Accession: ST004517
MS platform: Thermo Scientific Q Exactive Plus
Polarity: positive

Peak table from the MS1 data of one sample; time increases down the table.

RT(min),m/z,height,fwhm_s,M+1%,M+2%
10.93,534.534,6.7e5,6,-,-
10.93,526.531,6.7e5,6,-,-
10.93,537.739,6.6e5,4,-,-
10.93,526.731,6.5e5,6,-,-
10.93,527.925,6.4e5,3,-,-
10.93,538.140,6.3e5,4,-,-
10.93,482.962,5.9e5,4,78,-
10.93,534.735,5.9e5,4,-,-
10.93,531.330,5.7e5,3,-,-
10.93,524.519,5.6e5,4,-,-
10.93,337.222,5.3e5,10,-,-
10.93,509.817,5.2e5,4,-,-
10.93,534.334,5.1e5,4,-,-
10.93,530.929,4.9e5,4,-,-
10.93,654.394,4.7e5,6,105,-
10.93,509.567,4.4e5,5,66,-
10.94,629.361,1.1e6,5,65,-
10.94,653.655,6.5e5,6,42,-
10.94,658.363,5.2e5,8,66,-
10.94,653.404,5.1e5,4,99,-
10.94,620.848,4.4e5,5,-,-
10.96,589.301,3.2e6,4,39,-
10.96,550.150,2.9e6,3,-,-
10.96,550.351,2.3e6,4,-,-
10.96,549.950,2.0e6,4,-,-
10.96,546.745,1.1e6,3,-,-
10.96,550.551,1.1e6,3,-,-
10.96,536.529,9.8e5,4,-,-
10.96,533.124,9.8e5,4,-,-
10.96,543.340,9.0e5,3,-,-
10.96,513.298,9.0e5,3,-,-
10.96,539.934,8.7e5,4,-,-
10.96,546.544,8.1e5,3,-,-
10.96,546.946,8.1e5,4,-,-
10.96,532.923,7.8e5,4,-,-
10.96,536.730,7.7e5,4,-,-
10.96,683.179,7.6e5,4,50,-
10.96,543.540,7.6e5,4,-,-
10.96,399.227,7.5e5,4,-,-
10.96,533.325,7.4e5,5,-,-
10.96,540.135,6.7e5,3,-,-
10.96,539.733,6.7e5,5,-,-
10.96,543.139,6.1e5,3,-,-
10.96,547.146,6.1e5,3,-,-
10.96,550.752,5.9e5,3,-,-
10.96,294.155,5.5e5,8,-,-
10.96,670.409,5.1e5,3,-,-
10.96,525.582,4.9e5,4,-,-
10.96,674.666,4.9e5,3,-,-
10.96,536.930,4.9e5,3,-,-
10.96,678.922,4.4e5,3,-,-
10.97,524.829,1.9e6,4,57,-
10.97,525.080,1.7e6,4,-,-
10.97,535.336,8.4e5,4,-,-
10.97,682.928,7.2e5,4,71,-
10.97,535.135,6.3e5,6,-,-
10.97,693.761,6.2e5,4,119,-
10.97,520.573,5.8e5,4,68,-
10.97,520.824,5.8e5,4,-,-
10.97,664.661,5.6e5,5,-,-
10.97,516.316,5.3e5,6,48,-
10.97,535.537,5.3e5,6,-,-
10.97,506.311,4.8e5,4,44,-
10.97,516.567,4.5e5,5,-,-
10.97,512.060,4.4e5,4,56,-
10.99,558.956,3.0e6,4,-,-
10.99,559.156,2.4e6,4,-,-
10.99,717.413,2.3e6,4,79,-
10.99,558.755,2.1e6,4,-,-
10.99,559.357,1.3e6,4,-,-
10.99,545.334,1.1e6,4,-,-
10.99,555.751,9.2e5,4,-,-
10.99,542.130,8.7e5,4,-,-
10.99,555.350,8.6e5,4,-,-
10.99,541.929,8.4e5,4,-,-
10.99,484.287,7.8e5,4,63,-
10.99,548.941,7.3e5,5,-,-
10.99,548.740,6.9e5,4,-,-
10.99,497.638,6.9e5,3,75,-
10.99,708.900,6.8e5,4,63,-
10.99,545.133,6.7e5,4,-,-
10.99,548.539,6.0e5,3,-,-
10.99,559.558,5.8e5,4,-,-
10.99,440.261,5.4e5,5,71,-
10.99,680.377,4.9e5,6,72,-
11.00,535.836,1.8e6,4,66,-
11.00,591.317,1.4e6,4,-,-
11.00,544.141,1.1e6,6,-,-
11.00,555.551,8.8e5,4,-,-
11.00,552.145,7.6e5,4,-,-
11.00,545.535,7.3e5,4,-,-
11.00,543.941,7.1e5,5,-,-
11.00,694.186,7.0e5,4,42,-
11.00,541.728,6.7e5,4,44,-
11.00,551.944,6.7e5,4,-,-
11.00,544.343,6.6e5,5,-,-
11.00,531.830,6.4e5,5,-,-
11.00,552.346,5.8e5,4,-,-
11.00,708.437,5.3e5,4,114,-
11.00,523.317,5.3e5,4,-,-
11.00,693.935,5.2e5,4,137,-
11.00,545.735,5.0e5,4,-,-
11.00,555.952,5.0e5,4,-,-
11.00,542.330,4.8e5,3,-,-
11.00,675.668,4.4e5,6,-,-
11.01,245.153,3.0e6,4,24,-
11.01,536.087,2.2e6,4,-,-
11.01,564.356,8.8e5,4,-,-
11.01,651.374,8.6e5,5,-,-
11.01,557.746,6.8e5,4,-,-
11.01,536.588,6.1e5,4,-,-
11.01,523.066,5.3e5,4,36,-
11.01,517.569,5.0e5,5,-,-
11.01,517.318,4.9e5,6,79,-
11.01,531.580,4.7e5,5,73,-
11.01,554.541,4.6e5,4,-,-
11.01,519.060,4.5e5,4,-,-
11.01,568.363,4.4e5,3,-,-
11.03,567.761,2.6e6,4,-,-
11.03,567.962,1.9e6,4,-,-
11.03,567.560,1.8e6,4,-,-
11.03,568.162,1.2e6,4,-,-
11.03,554.140,1.1e6,4,23,-
11.03,552.946,9.3e5,5,-,-
11.03,550.734,9.2e5,3,-,-
11.03,557.545,9.2e5,3,33,91
11.03,560.951,8.9e5,4,-,-
11.03,561.151,8.4e5,3,44,92
11.03,564.155,7.8e5,4,-,-
11.03,554.340,7.6e5,4,-,-
11.03,552.746,7.3e5,6,-,-
11.03,564.557,7.0e5,4,-,-
11.03,550.534,7.0e5,3,52,-
11.03,560.750,6.9e5,3,-,-
11.03,553.939,6.8e5,3,41,-
11.03,550.935,5.9e5,4,-,-
11.03,557.345,5.5e5,4,-,-
11.03,551.136,5.3e5,4,-,-
11.03,705.193,5.3e5,4,-,-
11.03,557.946,4.6e5,3,-,-
11.03,549.541,4.4e5,5,-,-
11.03,704.942,4.4e5,4,122,-
11.04,547.094,2.3e6,4,35,-
11.04,546.843,2.1e6,4,77,-
11.04,498.962,1.6e6,5,77,-
11.04,739.426,1.5e6,4,73,-
11.04,202.216,9.1e5,4,-,-
11.04,573.362,8.9e5,4,-,-
11.04,553.147,8.2e5,5,-,-
11.04,542.837,6.7e5,4,-,-
11.04,512.313,6.5e5,7,78,-
11.04,577.169,5.6e5,4,-,-
11.04,534.324,5.5e5,4,-,-
11.04,534.073,5.3e5,3,-,-
11.04,702.390,5.3e5,6,62,-
11.04,730.913,5.2e5,4,60,-
11.04,542.586,5.1e5,4,79,-
11.04,538.330,5.1e5,4,-,-
11.04,493.287,5.0e5,4,66,-
11.04,538.580,4.7e5,4,-,-
11.04,530.067,4.6e5,4,-,-
11.05,576.566,2.8e6,4,-,-
11.05,576.767,2.2e6,4,-,-
11.05,576.366,1.8e6,4,-,-
11.05,576.968,1.4e6,4,-,-
11.05,562.945,1.1e6,3,20,21
11.05,561.752,1.0e6,5,-,-
11.05,569.756,9.3e5,4,-,-
11.05,573.161,9.2e5,4,-,-
11.05,566.350,8.6e5,3,36,81
11.05,561.953,8.1e5,5,-,-
11.05,561.551,8.0e5,5,-,-
11.05,454.936,7.8e5,4,67,-
11.05,572.960,7.1e5,4,-,-
11.05,559.740,7.1e5,3,-,-
11.05,566.150,7.0e5,3,42,86
11.05,559.339,6.8e5,3,-,-
11.05,566.551,6.8e5,3,-,-
11.05,569.956,6.7e5,4,53,-
11.05,562.744,6.5e5,4,44,-
11.05,528.326,6.0e5,4,73,-
11.05,573.563,5.4e5,4,-,-
11.05,528.575,5.4e5,5,-,-
11.05,716.199,5.3e5,3,-,-
11.05,569.555,5.3e5,4,-,-
11.05,548.333,4.5e5,3,-,-
11.05,559.942,4.4e5,5,-,-
11.07,585.572,1.9e6,4,-,-
11.07,585.171,1.8e6,4,-,-
11.07,581.966,9.2e5,4,-,-
11.07,581.765,6.2e5,4,-,-
11.07,578.360,6.1e5,3,-,-
11.07,407.279,5.9e5,4,-,-
11.07,585.974,5.6e5,3,-,-
11.07,673.887,5.6e5,4,-,-
11.07,574.955,4.8e5,4,-,-
11.07,549.339,4.8e5,8,63,-
11.08,585.371,2.4e6,4,-,-
11.08,513.638,2.3e6,4,69,-
11.08,557.849,1.9e6,4,69,-
11.08,558.100,1.9e6,4,-,-
11.08,442.316,1.5e6,4,-,-
11.08,389.268,1.3e6,4,30,-
11.08,585.773,1.2e6,4,-,-
11.08,432.241,1.2e6,4,24,-
11.08,761.439,9.8e5,5,78,-
11.08,571.750,9.5e5,4,-,-
11.08,570.557,9.0e5,5,-,-
11.08,582.167,7.6e5,4,-,-
11.08,571.951,7.6e5,3,-,-
11.08,575.156,7.5e5,4,47,94
11.08,570.357,7.4e5,5,-,-
11.08,570.758,7.3e5,5,-,-
11.08,507.962,7.3e5,4,69,-
11.08,578.561,7.2e5,3,-,-
11.08,568.546,6.7e5,4,-,-
11.08,571.549,6.7e5,4,47,-
11.08,553.592,6.2e5,3,53,-
11.08,502.286,6.0e5,4,98,-
11.08,539.329,6.0e5,6,76,-
11.08,558.601,5.9e5,3,-,-
11.08,575.356,5.9e5,3,-,-
11.08,496.611,5.7e5,4,75,-
11.08,553.844,5.4e5,3,-,-
11.08,578.762,5.2e5,4,-,-
11.08,541.073,4.5e5,3,-,-
11.09,594.177,2.7e6,3,-,-
11.09,594.377,2.0e6,3,-,-
11.09,593.976,1.7e6,3,-,-
11.09,594.578,1.2e6,3,-,-
11.09,590.972,1.0e6,3,-,-
11.09,590.771,9.6e5,4,-,-
11.09,583.961,9.0e5,4,27,81
11.09,580.756,7.3e5,3,-,-
11.09,590.571,7.3e5,3,-,-
11.09,587.366,7.1e5,4,-,-
11.09,577.350,6.8e5,4,-,-
11.09,560.342,6.7e5,4,-,-
11.09,587.567,6.5e5,4,-,-
11.09,526.988,6.2e5,4,79,-
11.09,584.162,5.9e5,4,-,-
11.09,467.254,5.8e5,4,50,-
11.09,587.165,5.7e5,5,-,-
11.09,539.582,5.6e5,5,-,-
11.09,305.186,5.5e5,4,-,-
11.09,580.957,5.4e5,3,-,-
11.09,583.760,5.1e5,3,-,-
11.09,587.768,5.1e5,3,-,-
11.09,591.173,5.0e5,3,-,-
11.09,724.403,4.9e5,6,75,-
11.09,594.779,4.7e5,3,-,-
11.09,577.552,4.6e5,3,-,-
11.11,569.107,2.0e6,3,-,-
11.11,568.856,1.6e6,3,87,-
11.11,373.274,1.3e6,4,28,-
11.11,469.612,9.7e5,5,66,-
11.11,580.555,9.1e5,4,-,-
11.11,579.363,8.7e5,5,-,-
11.11,579.162,8.1e5,4,-,-
11.11,355.263,7.7e5,4,-,-
11.11,579.563,6.6e5,4,-,-
11.11,560.594,6.1e5,3,-,-
11.11,569.608,6.0e5,4,-,-
11.11,564.850,5.9e5,3,-,-
11.11,564.599,5.7e5,3,80,-
11.11,556.087,5.4e5,4,53,-
11.11,244.191,5.3e5,5,-,-
11.11,226.180,5.2e5,4,-,-
11.11,552.080,5.1e5,4,-,-
11.11,551.829,4.8e5,3,70,-
11.11,576.949,4.7e5,5,46,-
11.12,528.313,2.6e6,3,78,-
11.12,602.982,2.4e6,3,-,-
11.12,603.183,2.0e6,3,-,-
11.12,591.317,1.6e6,3,38,-
11.12,602.782,1.5e6,3,-,-
11.12,603.383,1.2e6,3,-,-
11.12,522.638,8.9e5,4,73,-
11.12,588.168,8.8e5,4,-,-
11.12,589.360,8.2e5,4,35,-
11.12,516.961,7.8e5,4,68,-
11.12,589.562,7.8e5,3,-,-
11.12,599.577,7.0e5,3,-,-
11.12,587.967,6.9e5,4,-,-
11.12,550.588,6.9e5,4,-,-
11.12,783.453,6.9e5,5,78,-
11.12,599.778,6.7e5,3,-,-
11.12,550.337,6.2e5,5,76,-
11.12,586.156,6.2e5,3,-,-
11.12,596.172,6.2e5,3,-,-
11.12,599.376,5.9e5,3,-,-
11.12,589.159,5.6e5,3,53,-
11.12,511.621,5.5e5,4,51,-
11.12,585.753,5.4e5,2,55,-
11.12,592.766,5.4e5,3,47,-
11.12,592.967,5.1e5,3,-,-
11.12,426.322,4.9e5,3,-,-
11.12,589.762,4.4e5,6,-,-
11.13,580.113,1.8e6,4,37,-
11.13,579.863,1.5e6,4,73,-
11.13,611.988,1.3e6,4,-,-
11.13,612.189,8.5e5,3,-,-
11.13,608.382,8.5e5,4,-,-
11.13,575.857,7.7e5,4,-,-
11.13,608.583,7.4e5,4,-,-
11.13,588.369,7.1e5,4,-,-
11.13,605.177,6.0e5,3,-,-
11.13,541.664,5.7e5,4,78,-
11.13,567.343,5.6e5,4,-,-
11.13,378.702,4.9e5,6,38,-
11.13,562.836,4.8e5,3,78,-
11.13,563.087,4.6e5,4,-,-
11.13,571.349,4.5e5,7,-,-
11.15,611.787,1.9e6,4,-,-
11.15,290.269,1.6e6,4,-,-
11.15,611.587,1.1e6,4,-,-
11.15,484.287,1.1e6,4,86,-
11.15,596.973,9.5e5,4,-,-
11.15,489.267,8.7e5,5,59,-
11.15,598.166,8.5e5,3,-,-
11.15,597.174,7.2e5,4,-,-
11.15,594.961,7.1e5,3,58,-
11.15,561.344,7.1e5,4,51,-
11.15,601.571,6.8e5,4,-,-
11.15,594.760,6.8e5,3,-,-
11.15,604.977,6.7e5,3,-,-
11.15,596.772,6.7e5,4,-,-
11.15,598.366,6.2e5,4,-,-
11.15,567.093,5.6e5,4,-,-
11.15,608.181,5.2e5,3,-,-
11.15,597.964,5.2e5,3,52,-
11.15,601.772,5.1e5,3,-,-
11.15,478.612,4.9e5,5,69,-
11.15,575.606,4.8e5,5,-,-
11.15,472.936,4.8e5,4,75,-
11.16,542.988,2.9e6,4,74,-
11.16,620.593,1.8e6,3,-,-
11.16,591.120,1.6e6,4,36,-
11.16,620.793,1.6e6,3,-,-
11.16,590.869,1.5e6,4,82,-
11.16,620.392,1.1e6,3,-,-
11.16,620.994,9.2e5,3,-,-
11.16,537.313,9.1e5,4,93,-
11.16,531.637,8.3e5,4,84,-
11.16,525.962,8.1e5,3,88,-
11.16,617.188,6.9e5,3,-,-
11.16,606.971,6.9e5,3,34,-
11.16,607.172,6.7e5,3,-,-
11.16,617.388,6.4e5,3,-,-
11.16,613.782,6.3e5,3,-,-
11.16,603.565,6.1e5,3,-,-
11.16,574.093,6.0e5,3,-,-
11.16,610.377,5.9e5,3,-,-
11.16,561.595,5.9e5,4,-,-
11.16,578.351,5.8e5,4,-,-
11.16,805.466,5.7e5,3,77,-
11.16,582.356,5.6e5,3,-,-
11.16,586.863,5.4e5,4,-,-
11.16,603.766,5.3e5,3,-,-
11.16,610.578,4.8e5,3,-,-
11.16,586.612,4.7e5,3,-,-
11.16,605.577,4.6e5,5,-,-
11.16,616.986,4.4e5,2,-,-
11.16,574.345,4.4e5,5,-,-
11.17,629.398,1.5e6,3,-,-
11.17,629.598,1.2e6,3,-,-
11.17,629.197,1.0e6,4,-,-
11.17,605.778,6.9e5,4,-,-
11.17,629.800,6.4e5,2,-,-
11.17,626.193,6.4e5,3,-,-
11.17,605.979,6.4e5,4,-,-
11.17,612.370,6.3e5,2,-,-
11.17,572.601,6.2e5,4,-,-
11.17,556.339,6.1e5,7,71,-
11.17,572.352,6.0e5,6,67,-
11.17,615.775,5.7e5,5,-,-
11.17,625.992,5.5e5,4,-,-
11.17,622.587,5.1e5,2,-,-
11.17,619.181,5.1e5,3,-,-
11.17,578.100,5.1e5,4,38,-
11.17,618.980,5.0e5,3,-,-
11.17,615.575,4.8e5,3,-,-
11.17,619.381,4.6e5,5,-,-
11.18,557.664,2.7e6,4,76,-
11.18,602.126,1.6e6,3,39,-
11.18,601.875,1.5e6,3,84,-
11.18,498.962,1.3e6,4,69,-
11.18,534.841,1.1e6,2,-,-
11.18,118.065,9.7e5,7,-,-
11.18,638.404,9.7e5,3,-,-
11.18,614.583,9.5e5,4,-,-
11.18,551.988,9.3e5,4,98,-
11.18,546.312,8.7e5,3,86,-
11.18,614.784,8.0e5,3,-,-
11.18,638.002,7.7e5,3,-,-
11.18,540.637,7.4e5,4,84,-
11.18,638.605,6.9e5,3,-,-
11.18,597.869,5.9e5,3,-,-
11.18,585.100,5.8e5,3,-,-
11.18,487.611,5.6e5,3,62,-
